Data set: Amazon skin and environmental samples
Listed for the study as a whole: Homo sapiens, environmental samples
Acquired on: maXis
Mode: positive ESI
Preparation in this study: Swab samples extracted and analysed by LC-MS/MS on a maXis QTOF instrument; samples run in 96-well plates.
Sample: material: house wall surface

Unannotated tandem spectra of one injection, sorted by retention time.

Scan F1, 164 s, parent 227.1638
strong (>30%): 95.0836 99.0751 109.1008 111.0774 113.0589 125.0594 127.1105 134.0749 151.1105 153.0936 163.1594 167.0691 191.1047 191.1412 193.1210 209.1522 210.1550 211.1329

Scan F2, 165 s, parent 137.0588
strong (>30%): 137.0588
medium (5-30%): 108.0580 109.0689 111.9676 121.0297 122.0369 125.0541
weak (<5%): 109.1104

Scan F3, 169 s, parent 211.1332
strong (>30%): 93.0683 99.0446 130.0836 134.1073 135.0854 153.0911 153.1330 167.0678 169.1196 193.1265 195.1012 199.0739 211.1301
medium (5-30%): 95.0465 105.0699 151.1101 152.0181 200.0681

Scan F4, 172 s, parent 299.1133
strong (>30%): 97.0682 131.0459 164.9624 201.1184 209.0791 219.0164 223.1132 246.1255 259.0702 263.1682 268.0706 269.0741 275.2533 280.1233 281.1329 297.1288 297.1782 299.1140

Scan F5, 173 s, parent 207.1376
strong (>30%): 123.0801 149.0956 191.1059 207.1405
medium (5-30%): 101.0599 105.0701 107.0499 121.0626 131.0742 133.0549 133.1054 147.1189 148.0877 166.0315 173.0827 176.1115 183.1481 190.0922

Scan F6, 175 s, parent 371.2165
strong (>30%): 133.0882 137.0953 149.1298 157.0920 177.1153 191.1415 192.1461 207.0694 207.1012 209.0757 209.1512 219.0635 237.0402 327.2010 328.2174 351.2354 369.1821 369.2175

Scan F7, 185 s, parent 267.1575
strong (>30%): 249.1122 267.1565
medium (5-30%): 129.0714 159.0785 161.0958 187.0749 204.0797 209.1179 221.1149 231.1401 249.1481 250.1146
weak (<5%): 99.0428 109.0645 141.0934 157.0692 189.1251 231.1019

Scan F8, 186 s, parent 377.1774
strong (>30%): 377.1780
medium (5-30%): 104.0779 109.0621 121.1019 133.0859 165.0886 167.0707 167.1271 169.0860 181.0496 189.0925 193.0846 193.1634 195.1218 201.1606 207.1328 309.0831 375.2065

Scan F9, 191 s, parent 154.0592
strong (>30%): 95.0857 127.0340 154.0604
medium (5-30%): 81.0713 91.0568 99.0792 107.0845 111.0789 113.0622 113.0960 121.0414 125.0565 137.0946 141.0464 142.0516 145.0648 152.0403 152.0648

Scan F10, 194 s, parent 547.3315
strong (>30%): 89.0586 133.0845 220.0673 238.0798 263.1334 265.1379 267.1556 285.1340 305.1360 307.1143 307.1508 319.1815 547.3281
medium (5-30%): 266.1120 268.1559 277.1122 321.1688 509.1685

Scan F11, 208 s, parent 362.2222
strong (>30%): 89.0595 133.0856 155.0992 177.1102
medium (5-30%): 102.0669 137.0588 139.1109 156.1364 157.1220 162.0681 164.1031 168.1039 183.1476 199.1248 221.1356 325.2120 327.2172 360.2177

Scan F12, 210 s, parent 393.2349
strong (>30%): 205.1305
medium (5-30%): 89.0590 125.0563 133.0853 171.1032 177.1105 178.1198 205.0777 206.1333 209.0874 209.1133 210.1191 210.1532 211.0937 221.1392 243.1461 377.3278 393.2307

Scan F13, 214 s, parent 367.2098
strong (>30%): 156.1383 183.1483 349.1946 365.1886 367.2098
medium (5-30%): 99.0426 123.0802 125.0979 135.0783 184.0882 184.1555 203.1053 205.1294 227.1401 249.1459 309.1676 351.2115 365.1560

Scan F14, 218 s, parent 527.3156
strong (>30%): 181.0971
medium (5-30%): 182.0997 185.1300 199.1120 325.1767 343.1923
weak (<5%): 133.1205 153.0935 155.1107 183.1034 186.1327 525.4317

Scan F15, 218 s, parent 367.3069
strong (>30%): 156.1792 183.1977 367.3065
medium (5-30%): 99.0707 157.1828 166.1420 169.1230 183.1481 184.1998 205.1802 223.1937 251.1914 267.2294 274.2225 331.2747 349.2862 365.2549 365.2877

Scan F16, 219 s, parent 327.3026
strong (>30%): 99.0728 99.1061 101.0860 107.1129 117.1020 121.1292 123.1137 125.1275 143.1435 156.1380 183.1919 207.1938 209.2068 228.2885 291.2711 309.2885 325.2830 327.3012

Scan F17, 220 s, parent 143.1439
strong (>30%): 97.1248 125.1278 143.1442
medium (5-30%): 79.0731 83.0703 83.1075 87.0663 97.0887 98.0609 101.1225 102.0383 107.1110 111.1047 119.0877 125.0938 126.1346 132.0026 133.0854

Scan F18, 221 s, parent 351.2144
strong (>30%): 351.2135
medium (5-30%): 159.1152 181.1234 207.1390 317.1720 332.2245 333.1779 333.2043 349.1581 349.1978
weak (<5%): 149.0963 153.0901 183.1028 211.1314 223.1300 275.1630 331.1219 335.1862

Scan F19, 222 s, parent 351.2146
strong (>30%): 351.2137
medium (5-30%): 99.0417 125.0971 333.2065 349.2035
weak (<5%): 135.0761 147.0807 151.0370 157.1022 165.0929 169.1225 203.1536 222.1464 227.1331 297.1884 315.1850 334.1710 335.1852

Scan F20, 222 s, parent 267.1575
strong (>30%): 267.1561
medium (5-30%): 86.0958 99.0429 107.0841 125.0619 167.1042 173.0920 185.1392 186.1089 191.1101 207.1372 209.1166 226.1796 231.1380 233.1585 249.1104 249.1458 265.1448

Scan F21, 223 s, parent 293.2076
strong (>30%): 93.0700 133.0995 135.0812 137.0961 147.1166 155.1045 175.1455 193.1256 193.1590 211.1357 212.0964 275.2039 277.1538 293.2076
medium (5-30%): 111.0776 119.0859 159.1151 219.1366

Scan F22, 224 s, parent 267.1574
strong (>30%): 267.1567
medium (5-30%): 123.0778 139.1099 152.1188 158.0779 163.1092 189.1269 191.1464 209.1198 223.1387 229.0679 231.1306 233.1175 248.0965 249.1127 249.1491 251.1254 251.1611

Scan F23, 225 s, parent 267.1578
strong (>30%): 267.1584
medium (5-30%): 125.0653 127.1071 149.0981 173.1325 176.1168 179.0708 189.1297 203.1421 207.1010 209.1229 221.1533 231.1002 231.1399 249.1080 249.1517 250.1453 257.1329

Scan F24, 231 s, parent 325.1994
strong (>30%): 95.0470 99.0427 107.0482 125.0949 127.0748 149.0600 169.0793 228.2345 231.1483 307.1696 307.1921 309.1643 309.2044 323.1895 325.1975
medium (5-30%): 123.0811 175.1067 193.0887

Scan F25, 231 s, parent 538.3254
strong (>30%): 87.0423 89.0595 133.0851 134.0881 137.0559 163.1061 177.1117 181.0447 199.1235 208.0964 211.1714 225.1146 283.1610 291.1246 295.1519 505.2839 535.2827 536.3204

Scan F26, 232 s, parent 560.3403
strong (>30%): 87.0424 89.0600 124.0814 133.0854 177.1107 199.1254 221.1383 243.1491
medium (5-30%): 80.0524 102.0671 113.0952 151.0407 155.1008 265.1646 265.2032 339.1783 353.2177 557.8314

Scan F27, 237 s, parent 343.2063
strong (>30%): 83.0456 95.0874 99.0426 125.1003 131.0483 136.0736 137.0603 137.0958 155.1062 165.0578 167.1096 172.0947 181.0492 183.0953 189.1081 325.0828 327.1820 343.2091

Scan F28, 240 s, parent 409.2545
strong (>30%): 407.2058 409.2556
medium (5-30%): 97.0279 121.0627 121.1034 123.0403 141.0888 171.0981 183.0981 189.1267 215.1304 225.1085 251.1237 375.2529 389.2347 391.2396 392.2422 393.2651

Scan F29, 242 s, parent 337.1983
strong (>30%): 337.1996
medium (5-30%): 141.0934 167.0679 195.1004 301.2173 319.1860 335.1837 335.2160
weak (<5%): 84.0535 87.0451 109.0630 109.1029 173.1376 204.1519 237.0768 260.0900 302.2222 321.1743

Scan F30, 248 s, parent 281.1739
strong (>30%): 95.0699 99.0434 121.0999 127.1101 149.0290 155.1046 167.1055 177.0888 183.1000 187.1111 191.1465 227.1426 234.1143 245.1531 246.1590 263.1670 264.1667 281.1708

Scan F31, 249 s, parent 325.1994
strong (>30%): 99.0786 107.0869 109.0651 123.0812 149.0982 151.1126 181.0824 181.1252 185.1160 193.1193 205.1267 209.1547 265.1406 273.1837 289.1764 306.1718 307.1808 309.2054

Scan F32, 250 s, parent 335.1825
strong (>30%): 335.1829
medium (5-30%): 97.0788 99.0455 120.0795 146.1226 177.1103 290.1718 333.1622
weak (<5%): 139.1122 151.0442 189.1304 196.1174 233.0476 259.1542 263.2192 264.1295 319.2845 332.8643

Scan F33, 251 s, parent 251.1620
strong (>30%): 251.1616
medium (5-30%): 93.0717 99.0454 99.0792 122.0643 127.0816 136.1131 149.0959 149.1299 163.1089 167.1143 209.1178 217.1024 217.1569 229.1069 233.1174 235.1694 236.1535

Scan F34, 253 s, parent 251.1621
strong (>30%): 251.1613
medium (5-30%): 97.0671 119.0846 135.1119 137.0913 137.1298 148.0660 165.0902 183.1051 193.1331 207.1055 213.1021 215.1501 227.0772 230.1010 233.1564 240.1110 243.1611

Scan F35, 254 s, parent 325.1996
strong (>30%): 93.0703 99.0800 101.0260 125.0918 125.0946 145.1038 161.0943 179.1091 185.1345 193.1165 207.1389 209.1220 289.1794 291.1945 309.2096 325.1982
medium (5-30%): 285.2707 291.1541

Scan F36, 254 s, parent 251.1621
strong (>30%): 251.1617
medium (5-30%): 145.1020 206.1540 233.0902
weak (<5%): 83.0505 91.0522 101.0260 110.0992 143.1056 149.0974 157.0647 159.1117 163.0835 163.1128 169.0836 177.1236 191.1353 241.1040

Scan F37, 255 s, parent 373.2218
strong (>30%): 95.0842 107.0861 111.0797 139.1150 147.0871 149.0966 155.1065 159.0793 163.1178 183.1014 195.1009 245.1357 295.1884 301.1829 335.1850 353.2291 371.2090 373.2180

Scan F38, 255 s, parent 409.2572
strong (>30%): 143.1049 332.1827 393.2649 409.2544
medium (5-30%): 99.0406 111.0810 133.1008 135.1171 193.1608 205.1217 251.1246 347.2166 373.2234 375.2266 375.2525 391.2534 407.2013 407.2401

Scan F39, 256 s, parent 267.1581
strong (>30%): 267.1565
medium (5-30%): 91.0527 99.0851 109.0669 144.0823 149.1056 163.0835 167.1092 207.1342 213.1689 233.1164 233.1535 237.1536 239.1232 249.1494 250.1810 251.1626 257.1202

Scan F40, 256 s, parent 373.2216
strong (>30%): 111.0797 121.0986 173.0928 181.0824 187.0919 189.0914 193.1078 193.1227 209.1137 229.1039 273.1814 291.1996 293.1808 309.2046 337.2005 339.2080 355.2075 371.2343

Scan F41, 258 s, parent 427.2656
strong (>30%): 95.0523 95.0835 121.1020 125.0966 153.0863 185.0741 207.1354 211.1382 313.1262 331.2195 391.2100 391.2420 409.2149 409.2582 410.2193 425.2193 425.2491 427.2626

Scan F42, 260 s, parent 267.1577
strong (>30%): 267.1568
medium (5-30%): 86.0705 93.0703 127.1134 131.0873 137.1308 155.1065 159.1185 168.1026 176.9886 180.1152 185.1012 207.1055 207.1359 233.1569 248.1653 249.1505 251.1885

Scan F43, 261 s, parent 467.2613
strong (>30%): 251.1263 465.2433 465.2798 467.2619
medium (5-30%): 89.0571 111.0775 151.0735 191.1142 240.1202 251.1642 259.1676 265.1403 267.1494 283.1479 309.1668 449.1946 449.2602 451.2903

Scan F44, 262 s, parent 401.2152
strong (>30%): 111.0829 214.1444 227.1275 381.2597 399.3078 401.2206
medium (5-30%): 125.0954 143.1085 162.0678 196.1310 215.1349 245.1366 249.1871 365.2320 367.2054 383.2354 385.2213 399.2231

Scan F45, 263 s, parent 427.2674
strong (>30%): 118.0880 125.0967 141.0911 143.1085 151.1150 153.0897 159.1160 167.1065 175.1360 187.0954 193.1202 211.1288 269.1970 291.2221 376.2615 377.2717 391.2454 427.2641

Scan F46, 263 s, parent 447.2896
strong (>30%): 447.2898
medium (5-30%): 95.0497 125.0972 227.1304 233.1076 243.1079 245.1361 263.1642 275.1274 349.2023 375.2623 393.2554 411.2699 413.2152 429.2620 431.2583 445.2213 445.2524

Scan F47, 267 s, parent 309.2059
strong (>30%): 309.2034
medium (5-30%): 99.0782 109.1018 137.0959 147.1159 149.0919 165.0883 171.1144 175.0788 181.1242 202.0837 267.1805 273.1533 275.1990 290.1833 291.1954 291.2527 292.2063

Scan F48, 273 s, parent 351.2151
strong (>30%): 333.2079 349.1988 351.2126
medium (5-30%): 125.0543 127.0779 139.0752 151.0948 179.1109 189.1188 195.1016 209.1132 214.1356 315.1631 322.1971 331.1820 334.2463 334.2988 335.2383

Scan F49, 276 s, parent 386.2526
strong (>30%): 95.0854 163.1104 196.1331 198.1496 214.1447 216.1585 351.2536 386.2531
medium (5-30%): 165.1260 181.1240 193.1207 215.1289 291.1522 293.2137 309.2092 367.1156 369.2440 384.2391

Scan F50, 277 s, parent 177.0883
strong (>30%): 161.1042 177.0888
medium (5-30%): 98.9763 133.0608 135.0760 148.0781 148.1410 150.0904 158.0129 165.0953 166.0777 175.0816

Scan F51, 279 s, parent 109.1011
strong (>30%): 109.0996
medium (5-30%): 82.0355 87.0026

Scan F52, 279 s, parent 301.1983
strong (>30%): 97.0672 110.1075 116.1032 123.1195 137.0589 156.1095 161.0599 177.1607 179.0258 187.1192 190.1034 217.1084 219.1739 226.1287 237.1810 265.1822 283.1854 301.1992

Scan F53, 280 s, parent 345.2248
strong (>30%): 345.2245
medium (5-30%): 109.0669 133.1078 155.1016 157.1021 159.1220 173.0918 173.1326 185.0797 209.1218 225.1174 234.1781 239.1768 251.1181 310.2869 313.1616 329.1606
weak (<5%): 163.1080

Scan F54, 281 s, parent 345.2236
strong (>30%): 345.2256
medium (5-30%): 95.0493 96.0823 101.0598 125.0608 135.1175 139.1103 149.0921 153.0970 167.0371 178.0797 244.1881 309.2075 311.2191 326.2282 327.2110 329.1914 343.2641

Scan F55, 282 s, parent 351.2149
strong (>30%): 147.1215 333.2092 349.1959 351.2139
medium (5-30%): 95.0542 109.1041 121.0647 145.0996 149.0941 167.1033 193.0905 213.1280 234.1230 259.2058 267.1263 275.1015 315.1967 331.2265

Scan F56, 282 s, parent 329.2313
strong (>30%): 149.0942 167.1058 211.1324 293.2099 295.2229 311.2220 329.2284
medium (5-30%): 111.0795 121.0998 157.1239 173.1173 177.0861 183.1256 259.2121 275.2030 294.2156 309.1743 312.2224

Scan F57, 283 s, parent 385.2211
strong (>30%): 89.0617 109.1005 125.0945 189.1113 211.1286 365.2491 367.2712 369.2647 383.1696 385.2162
medium (5-30%): 168.1014 171.0987 181.0862 227.1273 365.2199 368.2592 368.7126 383.1757

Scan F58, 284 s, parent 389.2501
strong (>30%): 389.2507
medium (5-30%): 144.0620 149.1002 183.0966 211.1312 229.1472 314.2353 325.1889 346.1891 352.2379 353.2338 370.2567 371.2370 371.2485 373.2267 374.2459 387.2085 387.2810

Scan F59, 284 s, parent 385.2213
strong (>30%): 123.0816 125.0958 179.1107 195.0987 209.1522 217.1814 227.1310 245.1304 367.2612 369.2546 370.2621 383.2685 385.2167
medium (5-30%): 125.0619 197.1214 199.1160 365.1995 368.2697

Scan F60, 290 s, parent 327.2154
strong (>30%): 95.0853 99.0441 107.0843 109.0606 109.0987 137.0946 167.1073 232.1661 291.1972 293.2120 309.2029 311.1881 311.2200 327.2130
medium (5-30%): 123.1174 209.1149 249.1873 293.1798
